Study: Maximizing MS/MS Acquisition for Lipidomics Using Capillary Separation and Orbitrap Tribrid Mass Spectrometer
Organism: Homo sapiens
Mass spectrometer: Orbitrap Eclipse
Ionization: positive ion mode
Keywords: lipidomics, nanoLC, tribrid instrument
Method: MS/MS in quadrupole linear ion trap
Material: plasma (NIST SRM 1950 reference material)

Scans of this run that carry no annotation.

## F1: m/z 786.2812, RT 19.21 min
m/z	intensidade [%]
81.0390	14
95.0691	18
140.1390	17
184.1270	100
247.2260	12
264.2480	24
265.2080	26
280.2550	12
290.1730	44
308.2981	96

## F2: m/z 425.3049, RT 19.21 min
m/z	intensidade [%]
56.9911	39
68.9701	10
203.1400	12
257.1230	21
271.1480	22
299.2330	76
313.2420	57
341.2830	11
369.2710	100
407.3800	16

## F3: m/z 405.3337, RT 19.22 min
m/z	intensidade [%]
57.0160	96
81.0020	34
85.1071	45
95.1120	55
135.0590	19
137.0940	25
148.9890	100
293.0900	22
298.1960	21
387.4210	37

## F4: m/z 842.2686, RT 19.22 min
m/z	intensidade [%]
183.8340	38
569.9640	25
571.9340	75
613.0361	45
628.1401	44
656.1151	69
672.1900	54
684.0391	100
698.1120	37
824.3260	69

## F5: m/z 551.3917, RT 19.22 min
m/z	intensidade [%]
104.1301	60
211.1170	17
221.0231	30
222.0480	20
225.0500	23
239.1480	46
240.0320	35
299.1121	13
370.0850	17
492.3260	100

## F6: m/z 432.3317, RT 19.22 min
m/z	intensidade [%]
68.8920	4
119.0960	100
129.0610	4
133.0240	3
135.1060	36
147.0991	3
158.9801	15
281.1630	3
355.2870	16
415.3311	2

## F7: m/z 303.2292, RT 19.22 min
m/z	intensidade [%]
56.9430	48
81.0340	44
95.0670	42
99.0710	100
100.1030	44
107.0321	48
123.1590	43
135.0841	49
191.0230	41
285.2930	48

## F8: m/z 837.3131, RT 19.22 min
m/z	intensidade [%]
81.0410	81
95.0021	100
122.9971	33
133.0010	54
184.1200	97
280.2761	40
354.8120	81
382.8590	48
413.1251	100
478.3000	34

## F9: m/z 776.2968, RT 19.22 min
m/z	intensidade [%]
184.0381	44
469.8101	51
476.2070	65
477.1020	54
511.9600	100
519.8560	56
520.2300	57
520.9730	92
716.9451	62
759.3060	54

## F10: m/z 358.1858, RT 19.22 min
m/z	intensidade [%]
56.9570	41
71.0230	36
81.0110	17
95.0920	34
99.0490	100
100.0591	41
109.1460	18
123.1020	14
270.0180	17
341.2850	42

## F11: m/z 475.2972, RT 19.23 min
m/z	intensidade [%]
67.0400	5
91.0761	5
95.0230	5
123.1100	6
251.0920	8
307.1081	38
363.2531	100
419.2860	23
439.2410	12
457.2961	17

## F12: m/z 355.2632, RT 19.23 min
m/z	intensidade [%]
56.9491	26
72.9481	68
91.0741	68
95.0820	14
123.0770	10
249.1671	10
267.1980	11
268.9940	16
285.0131	100
299.1851	10

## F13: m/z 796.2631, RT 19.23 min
m/z	intensidade [%]
70.9831	8
86.1160	8
148.9980	90
164.8441	5
167.0080	27
184.0621	100
278.9700	5
615.3810	7
780.1321	4
780.6440	5

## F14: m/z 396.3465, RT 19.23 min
m/z	intensidade [%]
56.9920	3
80.9681	4
89.0720	3
101.9970	4
140.1310	95
157.9821	100
337.2121	6
339.4180	6
340.3150	4
378.3510	5

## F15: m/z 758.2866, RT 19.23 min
m/z	intensidade [%]
83.0080	8
97.0720	6
184.1021	100
237.2090	6
298.8650	8
299.2010	9
359.0220	9
415.1200	7
476.0031	64
520.0231	40

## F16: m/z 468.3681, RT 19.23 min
m/z	intensidade [%]
123.1490	8
140.9760	14
141.9741	9
202.0870	100
203.1060	50
237.2350	11
255.0791	8
368.3721	8
369.2001	11
451.4781	13

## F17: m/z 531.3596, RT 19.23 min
m/z	intensidade [%]
104.0871	3
118.9861	2
184.0720	4
184.9971	2
345.1501	4
401.2820	39
419.2550	2
457.3090	100
475.3330	2
513.4100	25

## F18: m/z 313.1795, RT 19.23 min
m/z	intensidade [%]
56.9851	11
71.0850	2
85.0810	2
91.0741	100
95.1121	2
99.0790	4
148.9561	47
201.0750	2
225.1270	3
257.1570	6

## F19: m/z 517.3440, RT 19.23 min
m/z	intensidade [%]
57.0200	14
151.0690	6
255.0590	9
291.1560	21
347.2630	100
385.1451	11
403.3000	39
405.2550	40
441.3521	25
461.3321	47

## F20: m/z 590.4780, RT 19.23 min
m/z	intensidade [%]
74.0340	8
89.0040	7
133.1590	8
159.1510	11
173.0341	13
271.2621	10
355.2461	14
365.2930	100
383.3140	95
461.2890	7

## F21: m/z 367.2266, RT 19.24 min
m/z	intensidade [%]
57.0040	40
71.0300	9
109.0810	10
197.0410	100
237.0520	13
255.0430	19
293.1830	13
311.2151	36
339.1390	16
349.2020	35

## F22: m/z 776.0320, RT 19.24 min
m/z	intensidade [%]
294.3500	23
468.9080	19
475.9950	86
483.9480	19
510.9441	37
514.8640	17
519.9960	100
542.9460	24
578.8950	27
605.9960	18

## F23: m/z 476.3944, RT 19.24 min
m/z	intensidade [%]
149.0461	55
167.0280	44
199.1391	81
221.0621	75
225.0430	86
239.0251	100
295.1030	76
299.0790	79
369.1440	70
381.3441	82

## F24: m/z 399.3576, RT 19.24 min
m/z	intensidade [%]
57.0010	15
71.0620	11
86.0760	100
101.0920	12
104.1420	12
111.0470	14
129.0530	10
199.0970	18
371.7040	8
381.4350	9

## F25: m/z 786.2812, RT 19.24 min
m/z	intensidade [%]
121.0820	12
140.0361	25
184.0491	100
185.1001	15
265.2050	22
266.1480	13
290.2531	12
291.2941	25
308.1891	26
309.2660	57

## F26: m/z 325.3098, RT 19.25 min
m/z	intensidade [%]
56.9041	100
69.0281	52
71.0140	52
83.0711	58
85.0471	46
95.0701	36
97.0581	50
213.0421	33
269.2420	79
307.2740	41

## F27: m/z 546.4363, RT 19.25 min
m/z	intensidade [%]
86.0881	10
104.0510	72
146.9940	10
184.0580	35
227.0980	12
245.0891	10
341.3200	21
487.3521	100
511.4041	10
528.3560	5

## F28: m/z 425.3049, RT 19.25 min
m/z	intensidade [%]
56.9820	35
228.9750	40
257.0620	19
258.0440	29
270.9661	45
300.3240	42
313.1260	30
314.1560	87
369.3081	18
370.3300	100

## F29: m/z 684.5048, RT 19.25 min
m/z	intensidade [%]
195.1290	43
239.0290	35
298.9850	27
311.2110	64
339.1841	40
354.9880	55
358.9300	100
385.2990	73
429.1031	65
649.5190	25

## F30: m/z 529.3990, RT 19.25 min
m/z	intensidade [%]
82.9190	5
85.0630	6
88.0910	8
102.1070	73
104.0520	66
163.0861	5
183.9951	100
244.9580	8
342.2071	5
510.3720	29

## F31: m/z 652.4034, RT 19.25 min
m/z	intensidade [%]
184.0880	24
265.0951	14
267.1290	5
363.3890	9
405.4401	22
447.3710	7
487.4821	73
605.3931	100
605.9420	8
607.2990	6

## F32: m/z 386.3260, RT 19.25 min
m/z	intensidade [%]
56.9770	23
74.0701	28
91.0910	26
149.0010	33
221.1130	34
222.1151	32
225.0110	80
226.0680	100
239.2200	31
240.0791	49

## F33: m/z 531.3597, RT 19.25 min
m/z	intensidade [%]
74.0220	2
104.0470	2
119.1250	1
346.1320	4
401.2870	9
402.2970	26
457.2161	14
458.3440	100
476.2530	2
514.3970	21

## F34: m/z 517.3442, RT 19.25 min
m/z	intensidade [%]
104.1350	26
159.0370	100
265.2930	7
347.2600	8
348.2510	17
381.3610	93
404.2461	7
406.2640	7
459.2631	34
462.2510	9

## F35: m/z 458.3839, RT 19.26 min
m/z	intensidade [%]
88.1011	29
127.0730	100
153.0890	19
159.0630	21
181.1270	34
199.0950	22
203.1120	36
308.3210	22
381.3070	21
402.3191	89

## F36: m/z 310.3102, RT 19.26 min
m/z	intensidade [%]
56.9580	27
58.9670	25
69.0050	25
71.0970	16
83.0970	27
95.0630	15
97.0741	27
101.0460	29
111.0650	19
310.3130	100

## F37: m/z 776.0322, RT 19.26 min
m/z	intensidade [%]
282.2020	100
295.2520	65
384.8791	23
469.6980	28
511.8030	74
512.2211	25
515.8311	28
543.9070	42
580.0720	32
717.1041	42

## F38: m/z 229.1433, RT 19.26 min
m/z	intensidade [%]
54.9920	10
69.0190	16
88.0250	6
95.0921	4
100.0171	100
104.9741	4
108.0740	7
114.1470	14
115.0830	7
150.9830	5

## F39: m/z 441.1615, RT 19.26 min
m/z	intensidade [%]
56.9390	20
99.0721	100
159.0090	38
181.0360	18
311.1560	26
329.1880	38
352.1350	44
367.2791	22
381.3550	42
385.1721	33

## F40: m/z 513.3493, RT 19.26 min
m/z	intensidade [%]
345.1250	6
401.2990	34
456.6960	1
457.3061	100
458.1900	1
495.3090	1

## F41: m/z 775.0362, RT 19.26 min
m/z	intensidade [%]
310.3300	28
311.3320	40
383.9180	33
425.7360	30
467.9160	49
509.9280	100
541.8420	34
578.1130	37
604.9791	28
714.9210	69

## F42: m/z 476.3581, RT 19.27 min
m/z	intensidade [%]
149.0510	51
167.0320	49
199.1371	67
221.1501	76
224.9821	81
239.0480	100
295.1470	73
298.9940	80
369.0721	68
381.3650	75

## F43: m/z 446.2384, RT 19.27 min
m/z	intensidade [%]
73.0600	16
91.0760	17
99.0110	100
148.9691	10
167.0900	12
203.1730	12
204.0510	16
341.9731	12
359.0630	20
359.9850	60

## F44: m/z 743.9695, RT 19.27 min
m/z	intensidade [%]
412.7550	51
454.8660	62
469.7970	45
490.0310	31
496.7760	45
497.1340	42
511.5560	40
511.9440	67
539.0010	78
620.8810	100

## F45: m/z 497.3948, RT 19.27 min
m/z	intensidade [%]
83.0561	2
86.0550	4
104.0461	52
105.1161	16
183.9590	100
185.0320	24
202.2130	2
314.3330	3
441.3770	4
479.4100	17

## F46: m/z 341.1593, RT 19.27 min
m/z	intensidade [%]
56.9711	92
71.0810	50
72.9700	58
81.0581	32
85.1070	37
91.0521	53
95.0670	34
99.0520	100
109.0220	21
285.1941	20

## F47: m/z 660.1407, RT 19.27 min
m/z	intensidade [%]
83.0010	11
95.0510	14
139.1560	49
182.1411	100
184.0030	15
313.2210	21
466.9131	18
508.7240	16
536.0030	38
617.7260	15

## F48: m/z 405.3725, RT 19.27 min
m/z	intensidade [%]
56.9431	61
67.0130	39
71.0480	100
81.0720	76
95.0920	75
96.9990	24
123.1111	43
149.0540	79
293.0930	31
321.3190	26

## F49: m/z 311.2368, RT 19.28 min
m/z	intensidade [%]
57.0321	29
71.0760	15
73.0510	19
83.0650	14
90.9950	17
95.1181	16
221.0771	77
225.0860	44
239.0550	100
293.1931	13

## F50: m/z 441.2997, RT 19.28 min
m/z	intensidade [%]
56.9901	23
98.9781	100
159.0250	51
181.0460	28
265.2480	23
329.1500	54
341.4010	23
352.0610	43
381.3221	67
385.2210	50

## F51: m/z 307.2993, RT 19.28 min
m/z	intensidade [%]
54.9790	49
56.9860	69
69.0470	100
71.0761	47
83.1061	78
95.0751	34
97.1260	90
111.0900	50
121.0731	32
153.0050	32

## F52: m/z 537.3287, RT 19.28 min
m/z	intensidade [%]
149.1170	27
167.0891	23
167.9931	15
280.9821	16
299.0481	97
300.1080	100
345.8560	16
359.9910	36
415.9871	49
504.1060	20

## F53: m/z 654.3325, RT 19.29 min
m/z	intensidade [%]
109.1190	3
325.2081	4
393.0421	5
525.1600	17
525.4611	7
554.0240	6
581.2730	100
583.6350	4
636.5830	6
637.3400	81

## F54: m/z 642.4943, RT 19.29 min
m/z	intensidade [%]
81.0790	11
88.0240	11
94.9970	47
109.0850	20
141.0620	12
355.2610	27
369.1840	92
453.3890	45
467.3060	100
497.5370	11

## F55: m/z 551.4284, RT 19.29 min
m/z	intensidade [%]
104.0960	25
221.0611	19
222.1210	12
225.0300	14
239.1070	33
240.0650	20
299.0060	11
370.0731	11
492.3340	41
551.4291	100

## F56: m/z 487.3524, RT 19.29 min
m/z	intensidade [%]
62.0321	7
102.0911	25
203.0211	7
341.2280	11
345.9500	9
346.3351	100
375.2880	8
431.2900	10
469.3651	12
487.3470	95

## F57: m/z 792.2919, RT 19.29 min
m/z	intensidade [%]
69.0220	6
80.9480	4
83.0981	9
95.0661	6
97.0850	10
109.1500	3
111.1190	3
184.1330	6
476.0901	100
520.0410	30

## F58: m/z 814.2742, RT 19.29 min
m/z	intensidade [%]
184.0811	84
542.9711	100
597.9841	59
611.9680	63
626.2430	71
654.1740	77
696.2180	56
710.2440	99
782.2311	64
814.2740	94

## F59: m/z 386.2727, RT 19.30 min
m/z	intensidade [%]
73.9680	29
148.9801	38
150.0651	22
221.0210	32
222.0480	46
225.1010	90
226.1260	100
239.0661	36
239.9300	52
299.9870	40

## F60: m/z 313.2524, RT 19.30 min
m/z	intensidade [%]
56.9811	7
71.0861	2
91.0770	100
99.0080	1
148.9931	47
223.0530	1
225.0040	2
241.0211	1
257.1180	2
313.2510	12

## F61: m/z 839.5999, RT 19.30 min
m/z	intensidade [%]
123.0181	20
184.0250	33
185.1541	5
202.1570	19
283.2520	35
356.2610	30
413.3300	11
449.3871	42
639.5811	100
665.5330	5

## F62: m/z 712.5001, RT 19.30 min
m/z	intensidade [%]
122.8670	1
145.0630	3
184.0590	1
311.2350	13
328.2851	4
367.9120	1
368.3840	100
394.3581	5
450.4231	1

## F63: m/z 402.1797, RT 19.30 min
m/z	intensidade [%]
99.0151	40
221.0990	44
222.0870	54
225.1221	77
226.0260	100
239.0550	48
240.0510	66
291.0460	41
296.1690	88
347.2230	49

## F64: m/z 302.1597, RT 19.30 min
m/z	intensidade [%]
54.9280	11
56.9700	21
81.0571	15
99.0970	100
102.0650	52
109.1090	12
123.1651	18
163.0930	16
202.1720	16
213.1530	20

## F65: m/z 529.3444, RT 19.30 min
m/z	intensidade [%]
86.0660	4
184.0851	100
258.0851	3
346.3541	3
361.1140	1
399.2241	2
417.1930	9
455.3180	3
473.2880	9
511.4490	20

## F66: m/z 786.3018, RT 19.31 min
m/z	intensidade [%]
95.1020	18
109.1300	11
140.0890	9
184.0611	100
264.2770	19
265.2130	10
280.1390	9
290.2590	23
308.2680	90
470.0930	8

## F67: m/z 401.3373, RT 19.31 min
m/z	intensidade [%]
88.0881	27
99.0490	71
148.9861	21
167.0590	18
221.0990	45
225.0040	100
239.0571	62
295.1100	58
299.0591	29
341.4041	16

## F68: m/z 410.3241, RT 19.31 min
m/z	intensidade [%]
68.9821	71
70.9700	79
83.0270	66
95.1121	75
97.0290	65
121.1501	63
229.9091	92
271.9980	73
354.2170	89
392.3151	100

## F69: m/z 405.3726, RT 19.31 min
m/z	intensidade [%]
56.9531	41
71.0780	86
71.9651	17
85.0700	16
97.0880	16
135.0671	16
148.9721	35
360.3370	100
371.3260	15
388.3081	22

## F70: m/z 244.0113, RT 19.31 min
m/z	intensidade [%]
54.9030	82
57.0160	10
72.9810	31
81.0950	10
83.0470	100
159.9550	19
180.1180	9
188.0660	16
215.8700	17
226.1370	15

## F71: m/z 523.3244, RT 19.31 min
m/z	intensidade [%]
86.0521	5
105.0561	16
183.9931	100
184.9790	30
299.0521	6
301.0430	9
403.2830	5
463.3481	43
467.3240	6
505.4580	26

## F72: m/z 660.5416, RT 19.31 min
m/z	intensidade [%]
69.0150	28
184.1900	48
270.3151	100
313.1890	33
410.8300	32
453.1120	38
494.9290	58
509.9510	41
536.8190	58
589.4810	27

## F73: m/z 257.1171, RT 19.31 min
m/z	intensidade [%]
56.9610	100
81.1151	22
95.0451	21
108.0590	22
109.0911	18
133.0820	22
147.0651	27
173.1050	22
187.1720	19
201.1111	39

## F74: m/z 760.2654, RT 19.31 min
m/z	intensidade [%]
81.0231	6
109.1210	11
127.0990	14
184.0271	37
221.2650	6
239.0621	6
282.2690	100
286.3040	12
287.2151	23
743.3010	10

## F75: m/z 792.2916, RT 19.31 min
m/z	intensidade [%]
71.0691	16
81.0101	11
83.0691	17
184.0891	28
476.0620	100
476.6750	32
477.1480	37
519.9140	25
520.9161	18
521.3690	13

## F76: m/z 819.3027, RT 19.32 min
m/z	intensidade [%]
81.1141	24
95.0290	22
109.1060	26
123.0880	31
141.0180	19
184.0320	100
245.0660	37
280.2530	20
299.1010	29
618.3890	20

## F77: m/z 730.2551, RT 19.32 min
m/z	intensidade [%]
68.9901	7
71.0781	5
83.0970	10
85.0990	3
89.0580	5
97.0831	8
133.0500	5
184.0651	8
476.0450	100
520.0200	57

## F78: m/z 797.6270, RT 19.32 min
m/z	intensidade [%]
86.0870	7
184.0580	32
301.2120	5
407.3531	100
413.3470	86
613.4710	9
614.1011	4
614.5521	96
615.2480	3
738.5760	31

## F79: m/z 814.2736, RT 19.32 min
m/z	intensidade [%]
184.0871	100
425.4410	14
556.8750	13
585.0290	13
598.9660	20
655.0410	19
669.2860	15
697.1110	17
711.0940	14
769.2320	33

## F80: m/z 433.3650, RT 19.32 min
m/z	intensidade [%]
56.9891	12
71.0831	13
85.0620	10
119.1120	61
120.0660	34
135.1610	29
136.0781	10
321.2280	10
377.2480	100
415.3450	20

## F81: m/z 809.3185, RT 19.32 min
m/z	intensidade [%]
83.0941	23
97.1351	14
184.0740	100
266.2780	19
413.2620	16
475.8110	44
476.1800	94
519.9011	43
607.3080	13
763.4930	16

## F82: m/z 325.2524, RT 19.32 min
m/z	intensidade [%]
56.9320	100
69.0860	54
71.0400	65
83.0320	52
85.1090	42
95.0580	36
97.1151	54
109.0860	36
121.0940	39
307.2570	41

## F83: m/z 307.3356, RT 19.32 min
m/z	intensidade [%]
54.9981	49
57.0150	65
69.0421	100
71.0790	44
83.0591	75
85.0510	22
94.9830	18
97.0431	73
111.1400	37
121.0770	18

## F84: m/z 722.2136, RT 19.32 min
m/z	intensidade [%]
85.9660	42
88.0730	13
132.9200	18
147.0190	20
184.1440	100
286.2060	22
394.8630	24
441.0020	26
520.1031	27
662.4850	16

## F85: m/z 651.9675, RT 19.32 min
m/z	intensidade [%]
383.8370	28
398.8680	25
425.7161	23
467.7220	22
468.0600	26
482.8231	23
510.0030	62
524.8381	33
551.8771	100
584.0500	32

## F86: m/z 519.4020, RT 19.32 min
m/z	intensidade [%]
158.9930	88
160.0571	30
239.0641	11
265.1880	7
266.2160	8
298.8950	7
381.2120	9
382.3490	100
460.2860	20
463.3110	9

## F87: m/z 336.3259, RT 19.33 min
m/z	intensidade [%]
69.0630	69
81.0140	66
83.0460	62
95.1150	100
97.0520	58
109.1160	69
137.1140	45
302.2690	46
319.2811	53
320.2160	61

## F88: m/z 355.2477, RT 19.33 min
m/z	intensidade [%]
56.9701	26
71.0430	11
73.0350	67
90.9471	64
95.0520	12
109.0171	11
123.1400	10
249.1580	15
269.1100	12
284.9510	100

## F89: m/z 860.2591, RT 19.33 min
m/z	intensidade [%]
80.9610	13
83.0650	14
95.1311	21
97.0311	6
109.0940	17
123.0861	7
183.9921	8
239.2780	5
264.2180	6
282.2831	100

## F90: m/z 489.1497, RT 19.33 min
m/z	intensidade [%]
74.0850	31
105.0480	90
119.1060	28
123.0730	58
377.1220	64
400.8361	32
411.1711	72
419.0330	42
433.1901	100
471.4720	52

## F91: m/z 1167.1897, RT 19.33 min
m/z	intensidade [%]
98.0710	6
112.0910	13
126.1010	6
140.1490	3
151.1310	8
168.1581	100
185.2021	14
211.0730	5
229.1951	25
689.2290	12

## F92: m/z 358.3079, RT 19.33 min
m/z	intensidade [%]
56.9700	2
71.0280	1
81.0210	3
99.0210	100
115.0250	2
177.1110	3
225.1410	6
269.0681	14
340.2520	1
358.3030	10

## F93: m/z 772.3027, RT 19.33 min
m/z	intensidade [%]
184.1051	100
221.0391	28
225.0391	43
239.1020	34
268.3110	23
294.2890	37
295.0240	18
299.0590	43
489.9840	83
534.0830	27

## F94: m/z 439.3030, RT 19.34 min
m/z	intensidade [%]
57.0150	26
95.1160	19
233.1371	79
327.1700	17
355.1250	24
379.2550	100
383.0780	15
383.4020	15
403.4070	15
421.3410	31

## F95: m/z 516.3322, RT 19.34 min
m/z	intensidade [%]
85.0961	35
119.0780	66
124.9441	12
135.0341	17
403.2350	13
404.1920	39
414.3270	24
460.3440	25
481.4070	33
516.3340	100

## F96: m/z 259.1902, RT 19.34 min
m/z	intensidade [%]
56.9210	50
95.0950	50
101.0550	44
109.1040	55
111.0510	59
135.0600	56
147.0410	51
148.9900	100
163.1260	44
175.1140	70

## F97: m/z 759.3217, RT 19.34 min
m/z	intensidade [%]
81.0940	6
95.0890	9
127.0760	12
184.0410	87
221.2080	7
239.1380	13
282.2191	100
286.2820	50
287.2621	67
743.3530	30

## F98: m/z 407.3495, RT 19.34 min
m/z	intensidade [%]
57.0120	30
69.0490	32
71.0631	58
81.0660	33
83.0260	32
95.0471	44
97.0820	34
109.1360	35
228.9570	28
353.2420	100

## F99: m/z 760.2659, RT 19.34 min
m/z	intensidade [%]
184.1040	100
184.9310	19
239.1550	16
282.3090	43
283.2610	89
287.1971	37
288.2081	27
301.0500	20
506.1070	17
744.1700	21

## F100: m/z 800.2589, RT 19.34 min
m/z	intensidade [%]
124.0080	3
165.0701	4
184.0121	21
557.0291	6
570.0010	5
598.0870	11
612.0520	4
641.1880	7
670.1531	100
782.3831	4

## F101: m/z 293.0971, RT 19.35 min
m/z	intensidade [%]
57.0710	70
69.0281	28
81.0621	55
85.0250	70
95.0611	39
101.0630	66
113.0530	44
122.9820	100
195.1460	28
275.2850	26

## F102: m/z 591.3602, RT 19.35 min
m/z	intensidade [%]
366.7390	1
367.1660	7
423.2000	28
479.2400	100
535.3300	28
573.4910	1

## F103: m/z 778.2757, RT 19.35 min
m/z	intensidade [%]
71.0381	13
81.0120	17
95.0970	12
109.1131	100
142.0560	20
152.0740	14
170.0181	27
183.9570	16
490.1140	50
512.8480	21

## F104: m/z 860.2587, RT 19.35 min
m/z	intensidade [%]
83.0980	16
98.0710	9
140.1841	11
184.0950	14
266.2200	100
283.2640	13
284.2720	10
589.9910	46
634.0941	21
844.3400	18

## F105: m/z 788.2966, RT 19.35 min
m/z	intensidade [%]
81.1021	9
83.0981	14
95.0841	19
97.0940	11
109.1171	15
123.1080	8
249.2410	9
267.2870	5
292.3410	5
310.3340	100

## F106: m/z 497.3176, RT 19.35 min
m/z	intensidade [%]
184.0851	19
185.0531	6
385.2260	8
440.8831	2
441.3610	100
479.3420	5
497.3170	39

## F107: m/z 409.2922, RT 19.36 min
m/z	intensidade [%]
56.9630	13
71.0920	14
81.0581	9
94.9790	14
109.0660	11
228.9391	43
270.8680	19
271.1811	19
353.2661	42
409.2860	100

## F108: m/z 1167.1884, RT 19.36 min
m/z	intensidade [%]
84.0220	5
98.1171	10
140.1110	9
150.1491	6
168.2010	100
169.0701	46
185.1480	9
229.1210	7
230.0100	6
690.1830	5

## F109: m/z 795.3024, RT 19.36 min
m/z	intensidade [%]
97.1131	19
109.0760	100
170.1340	33
183.9100	15
184.2190	18
187.9560	16
490.0560	56
534.0570	20
612.6171	14
795.2960	36

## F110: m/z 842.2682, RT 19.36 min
m/z	intensidade [%]
183.9670	20
265.2041	24
556.9120	19
589.9971	41
614.0830	100
661.4360	22
672.2531	31
685.9980	26
686.4080	19
826.1801	22

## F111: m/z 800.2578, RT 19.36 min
m/z	intensidade [%]
164.8501	9
184.0470	44
286.1190	11
557.9590	12
599.2031	7
642.1590	7
670.1680	31
671.2830	100
684.9741	7
742.2070	9

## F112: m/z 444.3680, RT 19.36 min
m/z	intensidade [%]
56.9681	6
71.0480	12
121.1480	5
145.0440	3
149.0370	3
185.1481	27
203.0721	100
221.0860	2
315.1591	3
409.2880	2

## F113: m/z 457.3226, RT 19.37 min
m/z	intensidade [%]
57.0331	2
111.0501	2
119.0550	3
159.0090	2
202.1080	2
315.2000	3
345.1201	24
400.8100	2
401.3040	100
439.1690	2

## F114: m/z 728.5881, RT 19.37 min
m/z	intensidade [%]
71.0300	34
85.0550	33
89.0671	100
90.0030	30
133.0561	46
184.0750	97
475.9361	53
519.8140	25
546.4800	26
547.3500	39

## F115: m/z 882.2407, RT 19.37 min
m/z	intensidade [%]
101.9840	32
104.0871	35
183.9960	100
216.2091	37
264.3330	37
385.2400	30
385.9460	29
694.1060	35
699.5550	76
838.7031	30

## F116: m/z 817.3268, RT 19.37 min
m/z	intensidade [%]
86.0581	35
184.1010	100
185.0761	12
212.2400	10
285.1660	13
355.7850	10
413.4390	27
552.0281	10
637.3310	9
650.1410	10

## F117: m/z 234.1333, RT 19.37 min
m/z	intensidade [%]
44.9060	24
55.0210	15
56.8890	15
83.0140	14
101.0731	15
110.9881	63
154.9960	96
173.0650	90
199.1150	15
217.0670	100

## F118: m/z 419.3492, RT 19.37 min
m/z	intensidade [%]
56.9641	32
70.9601	78
85.0311	47
148.9731	100
251.0740	7
254.9771	14
306.9410	7
307.2931	10
363.2071	21
401.3430	7
